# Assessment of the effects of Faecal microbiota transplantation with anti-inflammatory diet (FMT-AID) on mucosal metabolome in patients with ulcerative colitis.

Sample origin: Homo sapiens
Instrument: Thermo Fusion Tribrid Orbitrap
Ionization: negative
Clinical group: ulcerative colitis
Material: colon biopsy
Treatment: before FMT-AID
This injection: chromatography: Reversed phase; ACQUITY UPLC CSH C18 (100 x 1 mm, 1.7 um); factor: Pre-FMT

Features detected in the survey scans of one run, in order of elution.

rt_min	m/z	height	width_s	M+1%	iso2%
4.16	328.0676	1.5e4	11	-	-
4.16	347.0400	1.5e4	66	-	-
4.16	137.0355	1.2e4	107	-	-
4.16	290.9673	1.0e4	151	-	-
4.16	280.9384	1.0e4	21	-	-
4.16	465.5603	9.9e3	16	-	-
4.16	471.2211	9.1e3	14	-	-
4.16	479.1898	8.4e3	18	-	-
4.16	388.1840	7.9e3	14	-	-
4.16	204.9567	7.6e3	20	-	-
4.16	286.0253	7.5e3	18	-	-
4.16	283.8931	7.5e3	12	-	-
4.16	356.8308	7.4e3	11	-	-
4.16	232.9319	6.8e3	14	-	-
4.16	214.0487	6.4e3	7	-	-
4.19	188.0564	5.1e4	23	-	-
4.19	231.0446	5.0e4	11	-	-
4.19	303.0836	4.9e4	9	-	-
4.19	257.0781	3.5e4	9	-	-
4.19	194.0129	3.3e4	135	-	-
4.19	320.0733	2.9e4	11	-	-
4.19	396.0542	1.7e4	12	-	-
4.19	293.0548	1.7e4	9	-	-
4.19	175.0611	1.5e4	25	-	-
4.19	185.0567	1.3e4	9	-	-
4.19	226.9661	9.4e3	16	-	-
4.19	95.0249	8.4e3	224	-	-
4.19	187.8888	7.6e3	23	-	-
4.19	155.0712	7.5e3	45	-	-
4.22	328.0887	7.6e4	9	-	-
4.22	301.0697	7.1e4	9	-	-
4.22	549.1076	5.5e4	20	20	-
4.22	216.0514	3.9e4	23	-	-
4.22	265.0931	3.8e4	9	-	-
4.22	303.0661	3.5e4	16	-	-
4.22	296.9842	9.9e3	212	-	-
4.22	429.0279	6.9e3	25	-	-
4.25	147.0661	4.9e4	12	-	-
4.25	813.4231	1.1e4	11	-	-
4.25	240.8709	7.7e3	9	-	-
4.25	187.9418	7.7e3	20	-	-
4.25	154.9750	7.4e3	30	-	-
4.25	174.9605	7.0e3	18	-	-
4.25	299.9192	6.8e3	18	-	-
4.25	98.9489	6.2e3	14	-	-
4.28	344.0403	8.1e4	61	12	-
4.28	185.0431	3.5e4	9	-	-
4.28	433.1230	2.9e4	7	-	-
4.28	191.0925	1.7e4	12	-	-
4.28	472.9698	1.3e4	16	-	-
4.28	328.0455	1.2e4	20	-	-
4.28	331.1625	1.1e4	20	-	-
4.31	279.0988	3.6e4	11	-	-
4.31	651.3113	1.1e4	11	-	-
4.31	549.0887	7.5e3	9	-	-
4.31	270.1461	7.4e3	14	-	-
4.31	218.9635	7.2e3	9	-	-
4.34	355.1248	6.1e4	7	-	-
4.34	372.1149	4.0e4	7	-	-
4.34	345.0960	3.3e4	7	-	-
4.34	404.9823	2.6e4	16	-	-
4.34	192.0336	2.3e4	18	-	-
4.34	299.0685	2.3e4	7	-	-
4.34	261.0553	2.1e4	9	-	-
4.34	414.1998	1.8e4	18	-	-
4.34	446.1420	1.6e4	11	-	-
4.34	306.9990	1.5e4	14	-	-
4.34	217.1194	1.4e4	21	-	-
4.34	220.0286	1.2e4	34	-	-
4.34	379.9899	1.1e4	16	-	-
4.34	696.2600	1.0e4	14	-	-
4.34	490.9747	9.4e3	13	-	-
4.34	329.1833	8.6e3	21	-	-
4.34	565.0481	8.4e3	18	-	-
4.34	298.9655	8.0e3	9	-	-
4.34	198.0408	7.4e3	30	-	-
4.37	245.1144	8.6e4	11	-	-
4.37	428.0677	8.3e4	9	-	-
4.37	362.0172	7.3e4	13	12	-
4.37	593.1470	6.4e4	7	-	-
4.37	300.0467	5.9e4	11	-	-
4.37	445.1200	3.5e4	9	-	-
4.37	337.0445	3.0e4	62	-	-
4.37	430.0046	2.9e4	16	-	-
4.37	542.0608	2.5e4	9	-	-
4.37	616.0915	2.3e4	23	-	-
4.37	265.0044	2.3e4	13	-	-
4.37	360.0715	2.2e4	29	-	-
4.37	352.9842	1.9e4	13	-	-
4.37	584.3053	1.9e4	14	-	-
4.37	313.9980	1.8e4	13	-	-
4.37	351.0560	1.6e4	16	-	-
4.37	220.0072	1.4e4	7	-	-
4.37	267.0963	1.4e4	7	-	-
4.37	542.2584	1.4e4	11	-	-
4.37	278.0522	1.3e4	11	-	-
4.37	423.9877	1.3e4	13	-	-
4.37	248.0777	1.3e4	444	-	-
4.37	213.1245	1.0e4	21	-	-
4.37	436.0219	9.6e3	9	-	-
4.37	309.0049	8.8e3	7	-	-
4.37	418.1946	8.4e3	13	-	-
4.37	90.9963	8.2e3	11	-	-
4.37	260.0598	7.9e3	7	-	-
4.37	214.0487	7.5e3	18	-	-
4.37	123.9463	7.2e3	29	-	-
4.40	312.0025	4.5e4	16	-	-
4.40	249.0494	4.5e4	13	-	-
4.40	158.0458	3.7e4	37	-	-
4.40	310.0022	3.3e4	14	-	-
4.40	246.9944	2.7e4	11	-	-
4.40	431.0761	2.7e4	7	-	-
4.40	263.9972	2.6e4	11	-	-
4.40	422.9873	2.6e4	14	-	-
4.40	351.0054	2.3e4	11	-	-
4.40	376.9817	2.2e4	16	-	-
4.40	368.0341	2.2e4	13	-	-
4.40	318.0101	1.7e4	11	-	-
4.40	294.1132	1.7e4	11	-	-
4.40	173.0091	1.5e4	45	-	-
4.40	147.0450	1.4e4	20	-	-
4.40	114.0559	1.4e4	45	-	-
4.40	496.0553	1.3e4	7	-	-
4.40	402.1997	1.2e4	18	-	-
4.40	173.0455	9.8e3	27	-	-
4.40	497.9921	9.8e3	16	-	-
4.40	413.1035	9.7e3	7	-	-
4.40	300.1818	9.6e3	7	-	-
4.40	103.9200	6.7e3	52	-	-
4.43	437.5826	8.1e4	9	38	-
4.43	609.1082	2.8e4	9	-	-
4.43	426.0689	2.6e4	14	30	-
4.43	358.9767	2.0e4	16	-	-
4.43	154.0145	1.8e4	309	-	-
4.43	327.1676	1.4e4	16	-	-
4.43	491.9755	7.9e3	13	-	-
4.43	176.0353	5.9e3	14	-	-
4.46	445.5801	4.9e4	13	30	-
4.46	235.0725	2.3e4	11	-	-
4.46	639.1187	2.3e4	7	-	-
4.46	655.1137	2.3e4	11	-	-
4.46	296.1002	1.6e4	16	-	-
4.46	376.0864	1.1e4	290	-	-
4.46	65.2362	1.0e4	7	-	-
4.46	301.1519	9.4e3	14	-	-
4.49	395.0071	5.5e4	7	-	-
4.49	490.9822	2.5e4	7	-	-
4.49	414.2724	1.5e4	20	-	-
4.49	190.0510	7.2e3	7	-	-
4.52	366.1309	3.2e4	9	-	-
4.52	307.8907	2.3e4	183	-	-
4.52	248.0236	1.8e4	12	-	-
4.52	409.1367	1.4e4	16	-	-
4.52	561.1688	8.6e3	7	-	-
4.52	112.9724	8.5e3	23	-	-
4.52	197.9632	7.0e3	18	-	-
4.52	148.9389	6.6e3	14	-	-
4.55	440.2880	2.1e4	12	-	-
4.55	302.1182	1.5e4	16	-	-
4.55	219.0776	1.4e4	9	-	-
4.55	555.3149	1.3e4	11	-	-
4.55	89.0150	1.3e4	36	-	-
4.55	359.8712	1.0e4	50	-	-
4.55	232.9446	1.0e4	196	-	-
4.55	173.1183	8.0e3	46	-	-
4.58	294.0846	4.9e4	9	-	-
4.58	304.0788	3.1e4	11	-	-
4.58	277.0599	2.7e4	11	-	-
4.58	626.2432	2.5e4	18	-	-
4.58	241.0832	2.4e4	11	-	-
4.58	673.0796	2.1e4	61	-	-
4.58	187.1088	1.5e4	27	-	-
4.58	155.0349	9.9e3	343	-	-
4.58	116.9308	9.2e3	34	-	-
4.58	136.8916	7.9e3	34	-	-
4.58	174.9605	7.5e3	14	-	-
4.58	188.0928	7.2e3	9	-	-
4.58	159.1026	7.2e3	36	-	-
4.58	102.9486	6.4e3	39	-	-
4.61	91.0128	5.1e4	16	-	-
4.61	297.0842	2.7e4	9	-	-
4.61	275.9187	1.6e4	57	-	-
4.61	89.0334	1.4e4	153	-	-
4.61	352.1150	1.3e4	14	-	-
4.61	314.0744	1.3e4	7	-	-
4.61	231.0446	1.1e4	7	-	-
4.61	197.9024	1.1e4	139	-	-
4.61	633.0870	8.9e3	50	-	-
4.61	116.9422	8.5e3	110	-	-
4.61	447.2100	6.2e3	12	-	-
4.64	394.1122	4.2e4	14	22	-
4.64	236.0929	4.1e4	12	-	-
4.64	447.1921	2.3e4	12	-	-
4.64	752.3592	9.7e3	11	-	-
4.64	127.0035	9.4e3	313	-	-
4.64	192.0137	6.4e3	20	-	-
4.64	90.9082	6.2e3	30	-	-
4.67	809.3807	3.3e4	11	46	-
4.67	146.9232	3.1e4	34	-	-
4.67	149.0243	2.3e4	443	-	-
4.67	271.0760	2.3e4	9	-	-
4.67	489.2315	1.4e4	16	-	-
4.67	299.0635	1.3e4	7	-	-
4.67	320.0519	1.2e4	85	-	-
4.67	425.0419	8.0e3	7	-	-
4.67	111.0450	6.3e3	23	-	-
4.70	611.1373	6.7e4	21	24	-
4.70	406.0911	4.5e4	82	-	-
4.70	299.0732	1.1e4	73	-	-
4.70	237.9078	9.1e3	103	-	-
4.70	201.1245	8.6e3	18	-	-
4.70	565.0481	6.4e3	14	-	-
4.73	225.0882	7.6e4	11	-	-
4.73	353.8962	2.7e4	169	-	-
4.73	141.0192	1.5e4	416	-	-
4.73	663.1302	1.2e4	11	-	-
4.73	283.9134	9.0e3	92	-	-
4.73	333.0427	8.2e3	11	-	-
4.73	172.9579	6.9e3	23	-	-
4.76	296.1141	3.3e4	11	-	-
4.76	91.0055	2.6e4	7	-	-
4.76	331.0913	1.4e4	7	-	-
4.76	477.5658	1.4e4	99	-	-
4.76	124.0072	1.3e4	176	-	-
4.76	586.2846	1.3e4	9	-	-
4.76	173.5387	1.1e4	41	-	-
4.76	474.2139	1.1e4	11	-	-
4.76	240.9029	9.8e3	50	-	-
4.76	276.0185	8.9e3	12	-	-
4.76	84.9905	7.3e3	21	-	-
4.76	232.9319	7.0e3	18	-	-
4.76	252.9165	6.8e3	14	-	-
4.76	254.9914	6.4e3	9	-	-
4.76	155.0461	5.9e3	43	-	-
4.78	531.3151	5.4e4	14	26	-
4.78	146.9232	3.1e4	11	-	-
4.78	449.5883	2.8e4	18	32	-
4.78	112.9990	2.1e4	20	-	-
4.78	100.0038	8.0e3	48	-	-
4.78	171.0298	8.0e3	7	-	-
4.78	224.9994	7.8e3	16	-	-
4.78	440.2154	6.5e3	12	-	-
4.78	108.0453	6.1e3	36	-	-
4.78	162.0196	6.0e3	12	-	-
4.81	334.1410	2.0e4	14	-	-
4.81	651.3000	1.4e4	9	-	-
4.81	221.0933	1.1e4	7	-	-
4.81	185.0431	8.3e3	7	-	-
4.81	320.8865	8.1e3	60	-	-
4.81	280.1040	7.4e3	12	-	-
4.81	356.8307	7.4e3	37	-	-
4.84	410.1953	3.7e4	11	-	-
4.84	368.1693	2.3e4	9	-	-
4.84	300.1818	2.1e4	9	-	-
4.84	640.1027	2.1e4	25	-	-
4.84	90.9951	1.9e4	9	-	-
4.84	374.1571	1.8e4	7	-	-
4.84	437.2144	1.4e4	9	-	-
4.84	513.3410	1.2e4	11	-	-
4.84	175.0612	9.5e3	16	-	-
4.84	277.8770	8.3e3	46	-	-
4.84	139.0148	7.4e3	14	-	-
4.87	259.1301	2.9e4	12	-	-
4.87	291.8838	1.5e4	151	-	-
4.87	420.2242	1.4e4	11	-	-
4.87	227.1039	1.4e4	7	-	-
4.87	423.0019	1.2e4	44	-	-
4.87	369.8611	1.2e4	171	-	-
4.87	116.9309	1.1e4	34	-	-
4.87	407.0945	8.4e3	46	-	-
4.87	154.9961	7.5e3	62	-	-
4.87	174.9308	5.1e3	11	-	-
4.90	90.9941	4.5e4	20	-	-
4.90	404.0155	4.2e4	9	-	-
4.90	464.2503	3.8e4	11	30	-
4.90	245.1144	3.3e4	9	-	-
4.90	387.0254	3.3e4	7	-	-
4.90	481.2406	2.4e4	9	-	-
4.90	156.0665	2.2e4	414	-	-
4.90	454.2215	1.8e4	7	-	-
4.90	506.2009	1.7e4	11	-	-
4.90	277.1195	1.5e4	12	-	-
4.90	173.0091	9.1e3	91	-	-
4.90	112.9723	8.8e3	23	-	-
4.90	359.1574	8.6e3	9	-	-
4.90	364.1516	8.6e3	9	-	-
4.90	283.8931	7.3e3	50	-	-
4.93	286.0910	8.4e4	9	-	-
4.93	449.1793	2.0e4	11	-	-
4.93	88.0403	1.7e4	12	-	-
4.93	310.9371	1.5e4	274	-	-
4.93	469.2418	1.4e4	9	-	-
4.93	385.1732	1.0e4	7	-	-
4.93	473.2368	8.0e3	9	-	-
4.93	248.9096	7.7e3	21	-	-
4.93	252.9035	7.4e3	43	-	-
4.93	181.0506	7.2e3	30	-	-
4.96	564.2064	3.8e4	9	-	-
4.96	318.0288	2.6e4	9	-	-
4.96	708.3216	1.8e4	7	-	-
4.96	773.3806	1.6e4	11	-	-
4.96	410.1065	1.5e4	7	-	-
4.96	354.0785	1.4e4	7	-	-
4.96	207.0874	1.3e4	7	-	-
4.96	327.8594	7.9e3	48	-	-
4.96	219.0776	7.5e3	11	-	-
4.96	195.0663	7.4e3	75	-	-
4.96	116.9314	6.5e3	12	-	-
4.96	134.8649	6.0e3	12	-	-
4.99	457.5857	3.0e4	43	33	-
4.99	417.1241	2.6e4	14	-	-
4.99	170.0458	1.7e4	371	-	-
4.99	112.9877	1.0e4	20	-	-
4.99	156.0301	9.1e3	188	-	-
4.99	394.8914	6.9e3	20	-	-
4.99	309.8566	6.7e3	39	-	-
4.99	76.0119	6.4e3	11	-	-
5.02	91.0129	4.6e4	14	-	-
5.02	438.0747	4.2e4	57	32	-
5.02	387.2252	2.9e4	14	-	-
5.02	171.0775	8.6e3	11	-	-
5.02	138.0276	6.0e3	14	-	-
5.05	123.0086	5.4e4	418	-	-
5.05	90.9936	2.9e4	12	-	-
5.05	479.1898	1.4e4	7	-	-
5.05	242.1763	1.0e4	297	-	-
5.05	424.2204	9.4e3	7	-	-
5.05	326.9038	8.8e3	50	-	-
5.05	314.1724	8.1e3	7	-	-
5.05	196.0615	7.9e3	71	-	-
5.05	452.9230	7.0e3	39	-	-
5.05	145.9416	5.6e3	23	-	-
5.08	657.3219	2.5e4	9	-	-
5.08	275.8799	2.2e4	165	-	-
5.08	208.9336	1.0e4	20	-	-
5.08	371.1938	9.7e3	7	-	-
5.08	421.8837	9.5e3	50	-	-
5.08	443.8656	9.1e3	172	-	-
5.08	514.8936	8.3e3	46	-	-
5.08	650.0524	7.2e3	41	-	-
5.08	390.8744	6.9e3	37	-	-
5.08	325.9013	6.7e3	50	-	-
5.08	357.8731	5.2e3	18	-	-
5.11	779.3587	3.1e4	9	37	-
5.11	376.0666	2.6e4	83	-	-
5.11	166.0590	1.4e4	410	-	-
5.11	786.4123	1.2e4	7	-	-
5.11	627.1326	1.2e4	59	-	-
5.11	565.0480	8.8e3	9	-	-
5.11	198.0408	8.7e3	59	-	-
5.11	132.0746	7.7e3	119	-	-
5.11	153.0556	6.9e3	9	-	-
5.14	483.2188	1.6e4	12	-	-
5.14	288.1567	1.2e4	14	-	-
5.14	396.8912	7.9e3	12	-	-
5.14	392.1578	6.0e3	11	-	-
5.14	226.0650	5.7e3	27	-	-
5.17	154.0509	1.5e4	467	-	-
5.17	508.8766	1.1e4	48	-	-
5.17	251.1039	1.1e4	9	-	-
5.17	612.1215	1.0e4	46	-	-
5.17	403.8787	8.3e3	50	-	-
5.17	132.0301	6.6e3	21	-	-
5.17	149.0607	5.8e3	14	-	-
5.20	744.4269	3.3e4	11	41	-
5.20	346.1622	1.8e4	16	-	-
5.20	273.0917	1.5e4	7	-	-
5.20	572.2690	1.1e4	7	-	-
5.20	619.2491	1.1e4	11	-	-
5.20	373.1732	9.2e3	12	-	-
5.20	91.0076	7.7e3	11	-	-
5.20	215.0328	7.2e3	18	-	-
5.20	279.8569	7.1e3	18	-	-
5.20	155.0712	6.8e3	18	-	-
5.20	172.9579	6.8e3	21	-	-
5.20	433.8717	6.7e3	11	-	-
5.20	285.1710	6.3e3	18	-	-
5.20	174.9816	5.8e3	21	-	-
5.23	176.0386	6.8e4	11	-	-
5.23	189.0768	3.3e4	9	-	-
5.23	258.0055	1.9e4	84	-	-
5.23	335.1364	1.3e4	27	-	-
5.23	222.9502	1.1e4	76	-	-
5.23	88.0039	1.1e4	428	-	-
5.23	248.9001	1.1e4	78	-	-
5.23	168.0666	8.6e3	75	-	-
5.23	315.1677	8.4e3	14	-	-
5.23	461.5940	7.9e3	20	-	-
5.23	149.0276	7.7e3	14	-	-
5.23	610.0921	7.6e3	23	-	-
5.23	439.0735	7.1e3	18	-	-
5.23	254.9171	6.8e3	21	-	-
5.23	306.9192	6.6e3	16	-	-
5.23	109.0293	5.8e3	12	-	-
5.26	358.1873	1.8e4	7	-	-
5.29	185.0431	4.6e4	9	-	-
5.29	91.0130	4.3e4	16	-	-
5.29	371.9012	2.6e4	179	-	-
5.29	202.0333	2.6e4	9	-	-
5.29	345.1781	2.5e4	16	-	-
